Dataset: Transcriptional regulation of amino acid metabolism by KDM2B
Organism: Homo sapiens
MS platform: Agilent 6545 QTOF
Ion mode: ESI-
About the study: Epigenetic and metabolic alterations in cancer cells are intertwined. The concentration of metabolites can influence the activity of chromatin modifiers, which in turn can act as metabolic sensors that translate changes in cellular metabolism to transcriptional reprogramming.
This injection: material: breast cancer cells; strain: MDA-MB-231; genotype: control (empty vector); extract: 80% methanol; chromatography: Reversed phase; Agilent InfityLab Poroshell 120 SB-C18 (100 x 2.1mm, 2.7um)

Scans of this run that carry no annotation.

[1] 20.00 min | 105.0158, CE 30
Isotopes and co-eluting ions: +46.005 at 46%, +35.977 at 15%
big peaks (> 30 %): 72.9916 75.0074 98.9210 105.0179

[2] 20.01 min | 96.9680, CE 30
big peaks (> 30 %): 78.9574 79.9557

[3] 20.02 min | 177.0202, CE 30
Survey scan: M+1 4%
big peaks (> 30 %): 101.0035
mid-size peaks (10–30 %): 78.9573 100.0076 146.0256 175.0037
small peaks (≤ 10 %): 92.9947 113.0008 131.0148 141.8670 158.9248 174.0090

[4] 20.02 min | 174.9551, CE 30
big peaks (> 30 %): 101.0037 146.9594
mid-size peaks (10–30 %): 100.0078 145.0285 146.0257
small peaks (≤ 10 %): 72.9916 75.0068 118.9649 131.0135 160.9738

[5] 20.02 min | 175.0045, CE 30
big peaks (> 30 %): 101.0036 146.9609
mid-size peaks (10–30 %): 100.0078 146.0258
small peaks (≤ 10 %): 72.9916 75.0074 118.9650 131.0133 145.0289

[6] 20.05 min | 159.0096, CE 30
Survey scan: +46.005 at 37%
big peaks (> 30 %): 159.0102
mid-size peaks (10–30 %): 101.0035 130.9820
small peaks (≤ 10 %): 67.1006 71.9639 100.0069 102.9878 114.9874

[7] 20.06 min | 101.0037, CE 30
big peaks (> 30 %): 101.0037
mid-size peaks (10–30 %): 72.1897
small peaks (≤ 10 %): 69.7942 84.7669

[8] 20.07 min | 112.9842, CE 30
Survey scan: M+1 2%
big peaks (> 30 %): 68.9943
small peaks (≤ 10 %): 71.8714 112.9837

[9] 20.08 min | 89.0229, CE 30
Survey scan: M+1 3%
big peaks (> 30 %): 89.0233
small peaks (≤ 10 %): 60.9915 72.9916 77.9131

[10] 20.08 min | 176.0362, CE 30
big peaks (> 30 %): 101.0035 146.0257
mid-size peaks (10–30 %): 78.9573 100.0076 146.9609
small peaks (≤ 10 %): 92.9947 131.0150 145.0284 158.9249 174.0090 176.0361

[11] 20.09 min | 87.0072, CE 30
big peaks (> 30 %): 87.0075
mid-size peaks (10–30 %): 55.1074 65.2985 69.7019 77.6983

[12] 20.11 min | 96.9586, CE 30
big peaks (> 30 %): 96.9584
mid-size peaks (10–30 %): 78.9574
small peaks (≤ 10 %): 79.9557

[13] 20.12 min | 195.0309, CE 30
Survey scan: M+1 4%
big peaks (> 30 %): 160.8404
mid-size peaks (10–30 %): 61.0088 89.0034 116.9994
small peaks (≤ 10 %): 58.0505 75.0074 90.9699 96.9584 118.0300 119.0140 130.9909 146.0259 147.0099 151.0439 158.8449 164.0350 190.9990 193.0153 195.0327

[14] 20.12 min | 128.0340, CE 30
big peaks (> 30 %): 51.1119 60.5440 69.5372 81.6937 128.0344

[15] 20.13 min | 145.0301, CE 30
big peaks (> 30 %): 145.0300
mid-size peaks (10–30 %): 87.0244 101.0036
small peaks (≤ 10 %): 83.0645

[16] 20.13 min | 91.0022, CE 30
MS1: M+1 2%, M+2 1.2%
big peaks (> 30 %): 54.1973 60.7905 72.9550 78.1530

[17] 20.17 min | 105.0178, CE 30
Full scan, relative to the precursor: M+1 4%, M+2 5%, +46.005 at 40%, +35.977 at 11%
big peaks (> 30 %): 72.9916 105.0180
mid-size peaks (10–30 %): 72.0764 75.0074 77.9895

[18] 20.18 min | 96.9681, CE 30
big peaks (> 30 %): 78.9574
mid-size peaks (10–30 %): 79.9556

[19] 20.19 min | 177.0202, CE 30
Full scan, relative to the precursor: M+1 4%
big peaks (> 30 %): 101.0036
mid-size peaks (10–30 %): 78.9574 100.0076 146.0257 175.0037
small peaks (≤ 10 %): 113.0008 131.0152 133.0309 141.8671 158.9242 174.0069 177.0200

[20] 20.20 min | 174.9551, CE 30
big peaks (> 30 %): 101.0036 146.9594
mid-size peaks (10–30 %): 100.0078 145.0288 146.0258
small peaks (≤ 10 %): 72.9916 75.0074 117.0353 118.9650 130.0181 131.0137 160.9758

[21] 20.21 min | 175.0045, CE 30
big peaks (> 30 %): 101.0036 146.9593
mid-size peaks (10–30 %): 100.0076 145.0285 146.0258
small peaks (≤ 10 %): 72.9916 75.0074 117.0353 118.9650 131.0155

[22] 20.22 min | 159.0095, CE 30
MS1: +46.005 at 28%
big peaks (> 30 %): 159.0102
mid-size peaks (10–30 %): 101.0036 130.9826
small peaks (≤ 10 %): 71.9610 72.9916 100.0077 102.9868 114.9874

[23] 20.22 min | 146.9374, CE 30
big peaks (> 30 %): 59.8736 67.1523 102.9472

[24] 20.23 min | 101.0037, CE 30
big peaks (> 30 %): 101.0036
mid-size peaks (10–30 %): 72.1897
small peaks (≤ 10 %): 64.0275 65.8266 81.8024

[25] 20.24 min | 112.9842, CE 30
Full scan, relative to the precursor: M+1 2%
big peaks (> 30 %): 68.9942
small peaks (≤ 10 %): 112.9848

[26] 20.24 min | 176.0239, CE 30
big peaks (> 30 %): 101.0035 146.0257 146.9608
mid-size peaks (10–30 %): 78.9573 100.0077
small peaks (≤ 10 %): 72.9916 75.0074 117.0353 118.9647 130.0181 131.0147 133.0309 145.0297 158.9247 174.0090

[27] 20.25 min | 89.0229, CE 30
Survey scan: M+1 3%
big peaks (> 30 %): 89.0233
small peaks (≤ 10 %): 53.9581 59.0125 60.9915 87.0067

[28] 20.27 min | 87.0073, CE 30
big peaks (> 30 %): 72.9514 83.6311 87.0075

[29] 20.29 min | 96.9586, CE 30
big peaks (> 30 %): 96.9584
mid-size peaks (10–30 %): 78.9574
small peaks (≤ 10 %): 79.9557

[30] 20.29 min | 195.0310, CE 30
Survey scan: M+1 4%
big peaks (> 30 %): 160.8403
mid-size peaks (10–30 %): 89.0035
small peaks (≤ 10 %): 61.0087 88.0075 92.9275 96.9584 116.9985 119.0140 130.9909 147.0099 158.8449 165.8919 190.9990 193.0151 195.0301

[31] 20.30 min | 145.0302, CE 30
big peaks (> 30 %): 145.0299
mid-size peaks (10–30 %): 71.2650 87.0244 101.0036
small peaks (≤ 10 %): 50.1753 50.6787 59.1076 74.8383 82.3738

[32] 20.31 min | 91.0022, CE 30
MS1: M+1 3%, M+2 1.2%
big peaks (> 30 %): 50.1865 64.6147 71.3518 71.8390

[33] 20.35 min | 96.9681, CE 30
big peaks (> 30 %): 78.9574
mid-size peaks (10–30 %): 79.9556

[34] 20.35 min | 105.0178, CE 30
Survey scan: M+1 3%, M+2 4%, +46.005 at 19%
big peaks (> 30 %): 72.9915 105.0175
mid-size peaks (10–30 %): 59.0125 75.0074

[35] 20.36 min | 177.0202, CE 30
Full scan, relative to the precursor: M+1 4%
big peaks (> 30 %): 101.0036
mid-size peaks (10–30 %): 78.9574 100.0077 141.8673 146.0258 175.0038
small peaks (≤ 10 %): 92.9947 131.0154 133.0294 158.9247

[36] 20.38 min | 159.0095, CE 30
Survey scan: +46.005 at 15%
big peaks (> 30 %): 159.0102
mid-size peaks (10–30 %): 101.0036
small peaks (≤ 10 %): 71.9639 100.0070 114.9874 130.9828 141.8672

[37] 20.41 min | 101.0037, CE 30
big peaks (> 30 %): 101.0037
small peaks (≤ 10 %): 50.3653 55.6346 72.1891 72.4756

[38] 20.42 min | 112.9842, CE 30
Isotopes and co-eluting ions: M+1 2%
big peaks (> 30 %): 68.9943
small peaks (≤ 10 %): 71.8696 112.9848

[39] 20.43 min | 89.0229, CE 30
big peaks (> 30 %): 89.0232
small peaks (≤ 10 %): 63.4388 67.4639

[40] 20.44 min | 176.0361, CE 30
big peaks (> 30 %): 101.0036 146.0257
mid-size peaks (10–30 %): 78.9575 100.0077
small peaks (≤ 10 %): 72.9916 117.0353 118.9647 131.0151 133.0309 145.0285 146.9609 158.9247 174.0090 176.0361

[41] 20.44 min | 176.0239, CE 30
big peaks (> 30 %): 100.0077 101.0035 146.0258 146.9609
mid-size peaks (10–30 %): 78.9573
small peaks (≤ 10 %): 72.9916 75.0074 92.9947 103.9190 113.0008 117.0353 118.9647 130.0181 131.0150 133.0309 145.0281 147.9630 158.9247 174.0088

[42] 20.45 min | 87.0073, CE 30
big peaks (> 30 %): 64.1249 72.9538 87.0075

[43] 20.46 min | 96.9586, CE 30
big peaks (> 30 %): 96.9584
mid-size peaks (10–30 %): 78.9574
small peaks (≤ 10 %): 79.9557

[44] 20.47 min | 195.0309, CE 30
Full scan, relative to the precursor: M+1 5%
big peaks (> 30 %): 160.8403
mid-size peaks (10–30 %): 89.0034
small peaks (≤ 10 %): 61.0087 88.0075 92.9275 96.9593 116.9992 130.9909 158.8468 190.9990 193.0153 195.0327

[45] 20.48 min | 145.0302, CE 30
big peaks (> 30 %): 87.0244 145.0301
mid-size peaks (10–30 %): 101.0036
small peaks (≤ 10 %): 142.0951

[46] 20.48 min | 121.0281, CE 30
big peaks (> 30 %): 121.0281
small peaks (≤ 10 %): 50.1221 55.4211 56.5429 114.6094

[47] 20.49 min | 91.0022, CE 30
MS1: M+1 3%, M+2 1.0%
big peaks (> 30 %): 51.2001 66.8594 67.9538 71.3495 75.8230

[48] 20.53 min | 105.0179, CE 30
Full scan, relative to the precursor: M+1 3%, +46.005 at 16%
big peaks (> 30 %): 72.9916 105.0179
mid-size peaks (10–30 %): 59.0125 75.0074 93.9340

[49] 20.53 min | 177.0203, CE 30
big peaks (> 30 %): 101.0036
mid-size peaks (10–30 %): 78.9574 141.8672 146.0258 175.0042
small peaks (≤ 10 %): 92.9938 100.0079 131.0140 133.0294 158.9249 174.0090

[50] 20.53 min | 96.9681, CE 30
big peaks (> 30 %): 78.9574
mid-size peaks (10–30 %): 79.9557

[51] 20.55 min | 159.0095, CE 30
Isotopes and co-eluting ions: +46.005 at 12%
big peaks (> 30 %): 159.0102
mid-size peaks (10–30 %): 101.0036
small peaks (≤ 10 %): 62.9400 86.9921 100.0079 102.9868 114.9874 130.9825 141.8672
